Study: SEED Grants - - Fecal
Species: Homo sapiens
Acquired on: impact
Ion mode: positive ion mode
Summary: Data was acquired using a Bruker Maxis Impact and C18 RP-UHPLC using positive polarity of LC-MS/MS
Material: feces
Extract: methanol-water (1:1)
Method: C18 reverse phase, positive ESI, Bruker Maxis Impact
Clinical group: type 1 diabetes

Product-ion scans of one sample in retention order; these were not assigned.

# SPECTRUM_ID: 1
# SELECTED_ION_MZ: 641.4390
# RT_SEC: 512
|| ProductMz || height ||
|| 117.0925 || 23 ||
|| 133.0874 || 7 ||
|| 157.1235 || 5 ||
|| 175.1342 || 10 ||
|| 233.1768 || 7 ||
|| 305.1606 || 30 ||
|| 313.2026 || 5 ||
|| 337.1026 || 5 ||
|| 447.2978 || 7 ||
|| 505.3304 || 6 ||
|| 563.3811 || 6 ||
|| 621.4548 || 6 ||
|| 638.4109 || 14 ||
|| 638.9191 || 9 ||
|| 639.4507 || 41 ||
|| 639.9125 || 7 ||
|| 641.4399 || 999 ||
END

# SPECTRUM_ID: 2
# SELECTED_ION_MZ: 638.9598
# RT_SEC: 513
|| ProductMz || height ||
|| 117.0921 || 408 ||
|| 157.1082 || 180 ||
|| 211.0976 || 130 ||
|| 215.1465 || 133 ||
|| 243.1399 || 139 ||
|| 305.1591 || 431 ||
|| 325.2073 || 135 ||
|| 331.2141 || 187 ||
|| 337.1058 || 178 ||
|| 357.2095 || 135 ||
|| 389.2536 || 243 ||
|| 447.2991 || 155 ||
|| 505.3449 || 193 ||
|| 577.3886 || 133 ||
|| 621.4269 || 245 ||
|| 634.1129 || 177 ||
|| 635.4152 || 999 ||
|| 635.4897 || 869 ||
|| 635.7488 || 172 ||
|| 636.4228 || 879 ||
|| 636.4861 || 572 ||
|| 637.4028 || 627 ||
|| 637.4426 || 964 ||
END

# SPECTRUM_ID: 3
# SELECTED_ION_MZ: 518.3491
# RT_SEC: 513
|| ProductMz || height ||
|| 125.0970 || 51 ||
|| 189.1203 || 50 ||
|| 209.0818 || 162 ||
|| 211.0963 || 96 ||
|| 227.1295 || 53 ||
|| 245.1454 || 67 ||
|| 309.2844 || 81 ||
|| 313.2757 || 188 ||
|| 314.2830 || 50 ||
|| 317.1728 || 68 ||
|| 475.3177 || 75 ||
|| 515.3784 || 337 ||
|| 516.3521 || 999 ||
|| 516.4410 || 64 ||
|| 516.8489 || 300 ||
|| 518.3477 || 431 ||
END

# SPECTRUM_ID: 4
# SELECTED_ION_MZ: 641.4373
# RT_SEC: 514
|| ProductMz || height ||
|| 117.0913 || 10 ||
|| 133.0863 || 5 ||
|| 157.1223 || 6 ||
|| 175.1339 || 9 ||
|| 233.1794 || 8 ||
|| 305.1566 || 23 ||
|| 389.2530 || 7 ||
|| 447.2942 || 7 ||
|| 505.3321 || 7 ||
|| 563.3782 || 6 ||
|| 621.4204 || 6 ||
|| 638.4365 || 13 ||
|| 638.4995 || 9 ||
|| 639.4184 || 13 ||
|| 639.4611 || 19 ||
|| 641.4380 || 999 ||
END

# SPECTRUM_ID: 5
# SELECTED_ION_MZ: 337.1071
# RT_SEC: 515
|| ProductMz || height ||
|| 81.0702 || 35 ||
|| 335.1839 || 155 ||
|| 337.1081 || 999 ||
END

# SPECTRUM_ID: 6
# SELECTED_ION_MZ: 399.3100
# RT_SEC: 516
|| ProductMz || height ||
|| 397.3101 || 46 ||
|| 399.3108 || 999 ||
END

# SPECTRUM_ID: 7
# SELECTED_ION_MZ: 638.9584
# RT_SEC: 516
|| ProductMz || height ||
|| 87.0468 || 47 ||
|| 117.0931 || 167 ||
|| 175.1347 || 68 ||
|| 186.1265 || 58 ||
|| 305.1631 || 208 ||
|| 313.2018 || 78 ||
|| 331.2131 || 73 ||
|| 389.2536 || 135 ||
|| 447.2982 || 168 ||
|| 448.2991 || 57 ||
|| 505.3398 || 97 ||
|| 506.3311 || 47 ||
|| 563.3775 || 137 ||
|| 564.3770 || 62 ||
|| 603.4109 || 48 ||
|| 621.4183 || 121 ||
|| 635.4154 || 999 ||
|| 635.7502 || 48 ||
|| 636.4206 || 661 ||
|| 636.4835 || 130 ||
|| 637.4288 || 432 ||
END

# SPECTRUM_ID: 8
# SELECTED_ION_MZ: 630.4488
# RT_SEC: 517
|| ProductMz || height ||
|| 108.0865 || 169 ||
|| 115.0775 || 204 ||
|| 117.0918 || 669 ||
|| 147.1183 || 155 ||
|| 149.0618 || 785 ||
|| 158.9684 || 147 ||
|| 175.1350 || 586 ||
|| 177.1114 || 219 ||
|| 186.1247 || 167 ||
|| 279.2303 || 155 ||
|| 317.1744 || 153 ||
|| 331.2126 || 252 ||
|| 389.2523 || 603 ||
|| 447.2924 || 388 ||
|| 505.3378 || 477 ||
|| 531.3334 || 149 ||
|| 563.3822 || 291 ||
|| 564.3945 || 198 ||
|| 593.3829 || 178 ||
|| 621.4218 || 361 ||
|| 622.4368 || 153 ||
|| 627.4404 || 999 ||
|| 627.9225 || 153 ||
|| 628.4252 || 487 ||
|| 628.4627 || 561 ||
|| 630.4561 || 584 ||
END

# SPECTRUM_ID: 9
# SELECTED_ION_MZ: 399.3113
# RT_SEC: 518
|| ProductMz || height ||
|| 337.1093 || 30 ||
|| 396.3267 || 32 ||
|| 397.3075 || 38 ||
|| 399.3112 || 999 ||
END

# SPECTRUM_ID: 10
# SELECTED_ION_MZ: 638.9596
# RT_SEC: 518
|| ProductMz || height ||
|| 89.0612 || 54 ||
|| 117.0923 || 78 ||
|| 175.1371 || 74 ||
|| 233.1766 || 79 ||
|| 305.1558 || 122 ||
|| 313.2027 || 78 ||
|| 325.2032 || 61 ||
|| 331.2137 || 44 ||
|| 337.1024 || 56 ||
|| 389.2557 || 87 ||
|| 447.2948 || 163 ||
|| 448.3003 || 53 ||
|| 505.3387 || 107 ||
|| 563.3741 || 67 ||
|| 621.4146 || 46 ||
|| 635.4166 || 999 ||
|| 635.4894 || 207 ||
|| 635.7439 || 54 ||
|| 636.4199 || 877 ||
|| 636.4850 || 152 ||
|| 636.9081 || 55 ||
|| 637.3142 || 40 ||
|| 637.3713 || 71 ||
|| 637.4343 || 483 ||
END

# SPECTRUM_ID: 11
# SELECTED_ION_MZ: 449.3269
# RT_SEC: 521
|| ProductMz || height ||
|| 446.2403 || 61 ||
|| 446.3053 || 60 ||
|| 447.2562 || 58 ||
|| 447.3374 || 54 ||
|| 449.3233 || 999 ||
END

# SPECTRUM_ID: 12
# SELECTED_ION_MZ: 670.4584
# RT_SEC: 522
|| ProductMz || height ||
|| 90.9815 || 17 ||
|| 99.0814 || 28 ||
|| 149.0594 || 42 ||
|| 221.1279 || 84 ||
|| 240.9185 || 24 ||
|| 265.1181 || 446 ||
|| 266.1250 || 22 ||
|| 281.0908 || 17 ||
|| 337.1096 || 17 ||
|| 365.1461 || 17 ||
|| 429.2911 || 19 ||
|| 640.4153 || 17 ||
|| 667.4466 || 160 ||
|| 667.5106 || 205 ||
|| 667.8839 || 22 ||
|| 667.9418 || 25 ||
|| 668.3887 || 44 ||
|| 668.4540 || 93 ||
|| 668.5197 || 100 ||
|| 670.4572 || 999 ||
END
